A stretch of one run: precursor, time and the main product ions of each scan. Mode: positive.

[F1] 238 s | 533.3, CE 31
[[524.8,41] [516.3,999] [515.5,97] [502.8,171] [494.2,29] [480.8,151] [471.9,49] [458.5,25] [449.6,37] [427.5,24] [405.5,24] [383.6,25] [361.6,27] [353.2,32] [339.5,38] [317.5,96] [309.1,35] [295.5,145] [273.8,132] [273.1,67] [265.2,57] [251.6,205] [243.1,67] [229.6,192] [221.1,128] [207.5,47] [199.1,30] [177.1,65]]

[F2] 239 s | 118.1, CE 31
[[72.1,999]]

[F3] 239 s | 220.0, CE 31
[[203.1,999] [202.3,559] [201.2,138] [191.0,25] [189.0,25] [188.0,32] [187.1,22] [175.1,22] [174.1,22] [172.9,24] [127.2,24] [126.2,121]]

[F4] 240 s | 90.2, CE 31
[[73.2,86] [72.1,999] [62.0,535] [61.4,197] [60.3,51] [59.2,22] [57.1,49]]

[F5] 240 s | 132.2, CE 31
[[86.2,999]]

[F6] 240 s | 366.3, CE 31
[[322.3,69] [321.3,205] [320.3,999] [305.3,48] [293.3,69] [292.2,47] [264.2,87]]

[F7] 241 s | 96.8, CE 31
[[96.9,125] [79.2,999] [69.2,780] [68.1,167] [67.2,219] [57.4,41] [55.2,698]]

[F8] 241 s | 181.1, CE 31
[[163.1,92] [162.1,45] [161.0,22] [149.0,298] [135.1,226] [134.1,999] [133.1,609] [132.1,29]]

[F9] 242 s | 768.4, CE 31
[[757.1,26] [756.3,132] [750.3,47] [733.3,44] [730.5,66] [725.1,39] [724.4,303] [723.2,31] [718.6,71] [708.2,96] [707.2,270] [700.9,42] [695.0,26] [690.2,46] [683.4,50] [682.7,31] [679.5,26] [632.5,80] [631.4,999] [627.5,31] [622.6,143] [617.8,25] [579.2,147] [578.0,477] [575.9,29] [574.9,337] [566.0,41] [556.4,41] [555.3,159] [525.2,29] [521.6,581] [512.5,30] [442.3,30] [422.4,48] [399.3,85] [245.1,30]]

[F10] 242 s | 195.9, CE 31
[[179.2,28] [178.1,149] [177.1,117] [167.2,44] [164.1,999] [163.2,269] [154.1,33] [151.1,35] [150.1,68] [149.1,36] [137.2,26] [135.2,40] [134.2,31] [133.2,26]]

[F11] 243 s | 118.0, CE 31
[[72.1,999]]

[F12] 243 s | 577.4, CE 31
[[560.3,999] [547.4,43] [546.7,157] [538.0,41] [524.8,226] [516.2,64] [515.5,79] [503.1,27] [494.4,29] [493.6,31] [485.2,22] [471.5,38] [449.2,39] [427.2,35] [405.8,35] [397.1,34] [383.4,32] [361.6,49] [353.0,54] [339.6,50] [317.5,80] [309.1,51] [296.2,24] [295.5,129] [283.2,22] [274.2,24] [273.5,161] [272.8,26] [265.1,97] [251.6,223] [243.0,89] [229.5,165] [221.1,163] [207.7,61] [199.1,58] [177.1,69]]

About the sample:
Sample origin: Rattus norvegicus
Acquired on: Thermo Q Exactive Orbitrap
Study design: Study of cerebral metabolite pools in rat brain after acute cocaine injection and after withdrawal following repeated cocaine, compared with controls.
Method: positive mode, reversed phase C18-PFP
Material: brain tissue
Run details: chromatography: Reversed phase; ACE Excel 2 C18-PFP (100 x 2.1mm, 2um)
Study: Cocaine administration and withdrawal
